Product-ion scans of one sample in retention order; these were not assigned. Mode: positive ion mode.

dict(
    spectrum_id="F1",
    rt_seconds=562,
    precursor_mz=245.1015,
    msms=[(238.914, 579), (226.954, 667), (185.890, 456), (107.969, 991), (90.977, 1000)]
)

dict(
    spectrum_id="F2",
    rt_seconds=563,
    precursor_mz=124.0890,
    msms=[(124.087, 1000), (84.080, 18), (83.059, 26)]
)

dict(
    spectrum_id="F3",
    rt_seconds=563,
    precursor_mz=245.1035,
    msms=[(203.036, 919), (201.019, 986), (176.057, 973), (175.951, 1000), (124.089, 662)]
)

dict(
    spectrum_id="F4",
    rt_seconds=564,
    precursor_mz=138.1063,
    msms=[(138.104, 1000), (97.084, 409)]
)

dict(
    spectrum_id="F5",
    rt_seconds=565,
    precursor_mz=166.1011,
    msms=[(166.104, 1000), (149.069, 234), (124.087, 246), (123.095, 452)]
)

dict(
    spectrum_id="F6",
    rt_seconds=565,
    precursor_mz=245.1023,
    msms=[(228.130, 1000), (185.101, 800), (184.935, 156), (124.085, 944)]
)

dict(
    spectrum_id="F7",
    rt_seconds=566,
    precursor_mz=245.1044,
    msms=[(218.060, 910), (176.125, 541), (158.966, 508), (124.086, 1000), (107.964, 607), (90.983, 722)]
)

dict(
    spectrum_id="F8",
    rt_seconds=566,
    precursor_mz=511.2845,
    msms=[(511.285, 139), (489.805, 154), (470.377, 150), (469.390, 282), (463.841, 92), (420.828, 87), (404.814, 142), (364.798, 92), (331.844, 100), (300.872, 127), (282.289, 92), (262.865, 255), (224.932, 94), (222.910, 97), (160.947, 172), (142.939, 1000), (135.003, 132), (80.952, 105)]
)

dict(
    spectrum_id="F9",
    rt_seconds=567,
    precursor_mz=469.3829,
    msms=[(469.378, 1000), (430.995, 56), (420.977, 182), (354.093, 43), (352.792, 139), (345.813, 197), (338.871, 150), (287.178, 154), (226.951, 221), (184.886, 165)]
)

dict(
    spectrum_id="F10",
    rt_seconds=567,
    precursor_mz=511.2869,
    msms=[(469.383, 231), (466.831, 139), (446.767, 158), (442.860, 150), (422.762, 150), (350.777, 116), (322.854, 133), (318.864, 135), (308.880, 148), (287.191, 189), (262.858, 123), (260.900, 139), (226.950, 119), (206.884, 125), (184.888, 150), (160.947, 331), (144.935, 139), (142.940, 1000)]
)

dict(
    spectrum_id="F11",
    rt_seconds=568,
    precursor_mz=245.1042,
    msms=[(245.101, 1000), (124.075, 217)]
)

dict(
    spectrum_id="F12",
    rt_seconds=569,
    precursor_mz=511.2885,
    msms=[(509.300, 76), (509.278, 69), (471.383, 173), (469.368, 118), (420.825, 95), (420.802, 63), (405.009, 112), (384.830, 47), (306.894, 114), (223.907, 139), (184.887, 104), (142.937, 1000), (127.050, 107)]
)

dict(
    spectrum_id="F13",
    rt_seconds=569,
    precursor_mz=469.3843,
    msms=[(469.381, 1000), (467.380, 43), (441.803, 103), (440.796, 82), (432.965, 92), (362.825, 230), (322.834, 172), (305.180, 95), (159.958, 24), (115.074, 230)]
)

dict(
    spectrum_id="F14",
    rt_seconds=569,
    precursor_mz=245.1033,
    msms=[(245.101, 1000), (202.993, 175), (90.979, 227)]
)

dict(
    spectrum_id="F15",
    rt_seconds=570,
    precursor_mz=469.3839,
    msms=[(422.841, 137), (422.778, 726), (390.056, 226), (353.804, 637), (346.816, 667), (326.936, 1000), (287.177, 843), (265.145, 412), (258.891, 686), (245.857, 392), (216.253, 206), (199.052, 941), (184.887, 471), (178.117, 726)]
)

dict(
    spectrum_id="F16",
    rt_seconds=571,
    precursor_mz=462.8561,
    msms=[(423.783, 196), (419.133, 106), (400.860, 285), (400.812, 168), (396.980, 144), (393.305, 71), (320.684, 109), (316.240, 288), (294.939, 318), (290.953, 136), (290.236, 196), (287.190, 239), (240.913, 185), (226.957, 1000), (222.913, 160), (176.069, 147), (158.969, 573), (90.978, 236)]
)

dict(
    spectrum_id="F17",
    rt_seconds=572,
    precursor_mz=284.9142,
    msms=[(283.194, 664), (283.168, 420), (282.976, 344), (261.892, 550), (241.272, 748), (240.921, 1000), (227.054, 344), (222.905, 366), (218.936, 450), (216.917, 672), (200.925, 458), (199.120, 489), (186.025, 153), (132.988, 603), (116.971, 588), (80.950, 649)]
)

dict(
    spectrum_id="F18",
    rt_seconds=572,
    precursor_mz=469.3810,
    msms=[(469.378, 1000), (467.353, 38), (440.933, 80), (425.181, 102), (422.768, 95), (401.199, 117), (399.142, 34), (362.829, 82), (352.832, 140), (338.841, 86), (320.865, 82), (288.194, 112), (286.849, 117), (227.029, 74), (215.090, 85), (182.039, 29), (104.971, 58), (90.979, 102)]
)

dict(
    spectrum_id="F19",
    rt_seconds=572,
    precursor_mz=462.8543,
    msms=[(444.978, 193), (326.878, 360), (311.840, 57), (281.814, 201), (254.939, 164), (226.950, 1000), (191.902, 204), (191.066, 332), (183.051, 204)]
)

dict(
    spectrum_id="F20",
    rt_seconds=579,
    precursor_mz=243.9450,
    msms=[(184.894, 163), (176.065, 314), (175.019, 275), (107.966, 1000)]
)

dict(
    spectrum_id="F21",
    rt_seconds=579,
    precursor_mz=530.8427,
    msms=[(488.998, 267), (482.810, 214), (464.958, 571), (462.832, 243), (396.158, 271), (362.988, 414), (312.877, 352), (311.015, 357), (294.942, 367), (240.920, 395), (227.189, 105), (226.951, 1000), (191.898, 310), (158.969, 752), (95.088, 457), (90.979, 609)]
)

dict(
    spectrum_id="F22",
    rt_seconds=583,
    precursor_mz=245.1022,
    msms=[(245.100, 1000), (228.108, 176), (185.082, 105), (175.953, 154), (107.970, 229)]
)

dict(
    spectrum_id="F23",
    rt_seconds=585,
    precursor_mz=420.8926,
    msms=[(375.306, 205), (372.279, 50), (358.844, 167), (355.117, 105), (351.993, 120), (348.901, 208), (308.904, 167), (284.808, 165), (240.918, 1000), (219.062, 228), (218.926, 97), (216.923, 137), (158.981, 188), (108.001, 182), (80.945, 218)]
)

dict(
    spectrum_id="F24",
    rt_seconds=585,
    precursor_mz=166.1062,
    msms=[(125.077, 1000), (124.086, 780)]
)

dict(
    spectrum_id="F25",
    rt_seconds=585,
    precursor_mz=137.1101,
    msms=[(137.109, 869), (136.085, 1000)]
)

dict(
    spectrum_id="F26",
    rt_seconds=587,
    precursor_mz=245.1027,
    msms=[(245.099, 1000), (124.088, 486)]
)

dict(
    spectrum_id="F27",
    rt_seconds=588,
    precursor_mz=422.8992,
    msms=[(376.891, 82), (374.716, 53), (367.199, 148), (360.855, 253), (353.238, 92), (342.858, 201), (310.900, 187), (309.903, 92), (288.967, 206), (244.903, 172), (241.924, 280), (240.920, 1000), (226.956, 124), (224.903, 150), (223.899, 108), (222.905, 543), (218.916, 327), (202.138, 53)]
)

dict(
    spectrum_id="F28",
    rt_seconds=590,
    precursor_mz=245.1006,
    msms=[(245.099, 1000), (186.994, 203), (175.950, 133), (124.087, 332), (109.101, 213), (107.970, 119)]
)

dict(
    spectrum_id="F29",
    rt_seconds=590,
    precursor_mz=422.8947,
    msms=[(421.201, 87), (378.968, 97), (352.318, 92), (348.894, 97), (342.819, 95), (308.910, 214), (303.113, 94), (300.885, 194), (258.928, 94), (242.910, 165), (240.919, 1000), (226.951, 109), (222.910, 177), (216.895, 163), (80.950, 143)]
)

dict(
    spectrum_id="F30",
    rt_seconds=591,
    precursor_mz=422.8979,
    msms=[(421.212, 299), (376.899, 488), (360.867, 205), (348.892, 141), (338.867, 197), (314.670, 53), (310.904, 248), (310.759, 85), (308.909, 205), (240.911, 336), (224.909, 157), (222.908, 1000), (216.923, 267), (140.105, 179)]
)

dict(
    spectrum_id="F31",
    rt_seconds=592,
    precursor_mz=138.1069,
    msms=[(138.103, 1000), (138.062, 153), (137.108, 553), (137.073, 265)]
)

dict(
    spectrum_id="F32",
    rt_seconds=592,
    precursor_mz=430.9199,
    msms=[(429.322, 111), (398.119, 128), (358.888, 84), (315.946, 169), (300.883, 126), (299.176, 124), (232.025, 77), (228.952, 51), (226.951, 1000), (222.906, 137), (158.963, 516)]
)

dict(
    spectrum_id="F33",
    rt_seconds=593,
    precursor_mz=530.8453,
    msms=[(485.812, 137), (444.267, 156), (327.051, 259), (327.009, 169), (291.035, 275), (256.968, 220), (226.955, 1000)]
)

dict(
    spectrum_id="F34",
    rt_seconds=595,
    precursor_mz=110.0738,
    msms=[(110.073, 1000), (110.048, 178), (109.074, 651)]
)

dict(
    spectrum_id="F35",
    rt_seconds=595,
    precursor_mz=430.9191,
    msms=[(429.342, 144), (429.273, 164), (386.875, 107), (368.881, 118), (340.876, 189), (322.871, 148), (301.885, 137), (300.882, 303), (294.941, 105), (250.885, 157), (228.953, 166), (226.955, 1000), (226.919, 262), (217.067, 116), (213.105, 139), (158.966, 406), (108.983, 162), (92.113, 118)]
)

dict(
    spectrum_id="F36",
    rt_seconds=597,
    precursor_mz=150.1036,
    msms=[(150.105, 1000), (134.072, 130), (133.077, 62), (123.094, 107), (110.101, 150), (110.084, 46), (90.979, 88)]
)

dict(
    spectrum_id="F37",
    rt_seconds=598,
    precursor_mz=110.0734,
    msms=[(110.072, 1000), (106.036, 192), (100.011, 291), (99.953, 112), (99.017, 193), (98.014, 31), (97.028, 230), (97.010, 470), (92.949, 174), (88.027, 250), (88.003, 87)]
)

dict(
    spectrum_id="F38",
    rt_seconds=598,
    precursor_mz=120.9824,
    msms=[(120.981, 465), (102.972, 552), (84.961, 1000)]
)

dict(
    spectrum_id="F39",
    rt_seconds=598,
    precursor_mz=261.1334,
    msms=[(255.919, 500), (254.930, 546), (251.927, 833), (250.919, 972), (239.932, 362), (238.956, 523), (238.914, 1000), (238.878, 356), (236.962, 615), (232.928, 552), (228.924, 494), (224.909, 437), (220.915, 827), (212.965, 695), (202.104, 402), (182.912, 764), (174.897, 552), (160.927, 494)]
)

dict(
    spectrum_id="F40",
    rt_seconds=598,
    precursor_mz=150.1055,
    msms=[(146.026, 157), (143.998, 157), (133.973, 211), (132.966, 296), (116.967, 230), (95.086, 264), (84.960, 1000)]
)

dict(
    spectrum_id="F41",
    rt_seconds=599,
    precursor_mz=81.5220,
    msms=[(79.623, 106), (79.020, 1000)]
)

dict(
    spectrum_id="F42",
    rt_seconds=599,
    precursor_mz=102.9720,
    msms=[(102.971, 444), (100.034, 80), (97.029, 203), (88.024, 442), (84.961, 1000), (79.018, 181)]
)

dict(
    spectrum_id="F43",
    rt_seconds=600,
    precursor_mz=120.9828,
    msms=[(120.982, 311), (102.971, 428), (84.960, 1000)]
)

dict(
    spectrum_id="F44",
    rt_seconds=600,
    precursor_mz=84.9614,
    msms=[(84.995, 194), (84.960, 1000)]
)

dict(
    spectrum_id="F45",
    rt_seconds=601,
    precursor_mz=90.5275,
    msms=[(88.025, 1000), (87.999, 96), (87.002, 92), (79.019, 262)]
)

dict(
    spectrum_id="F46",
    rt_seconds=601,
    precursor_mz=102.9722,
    msms=[(102.970, 223), (100.032, 99), (97.029, 261), (88.024, 275), (85.963, 49), (84.961, 1000), (79.018, 64)]
)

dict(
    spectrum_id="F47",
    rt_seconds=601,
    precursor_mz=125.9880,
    msms=[(120.983, 190), (118.008, 60), (107.973, 57), (107.954, 58), (106.964, 56), (102.975, 108), (100.993, 47), (99.005, 60), (98.069, 59), (94.947, 68), (90.953, 45), (89.965, 165), (88.951, 145), (84.988, 67), (84.961, 1000)]
)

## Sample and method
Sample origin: Homo sapiens
MS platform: maXis
Preparation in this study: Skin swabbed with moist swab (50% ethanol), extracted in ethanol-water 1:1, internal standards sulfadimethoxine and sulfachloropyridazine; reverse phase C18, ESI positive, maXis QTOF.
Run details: clinical group: healthy; extract: ethanol-water 1:1; method: C18 reverse phase, ESI positive, maXis; material: facial skin swab
Data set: Shiseido skin samples
MassIVE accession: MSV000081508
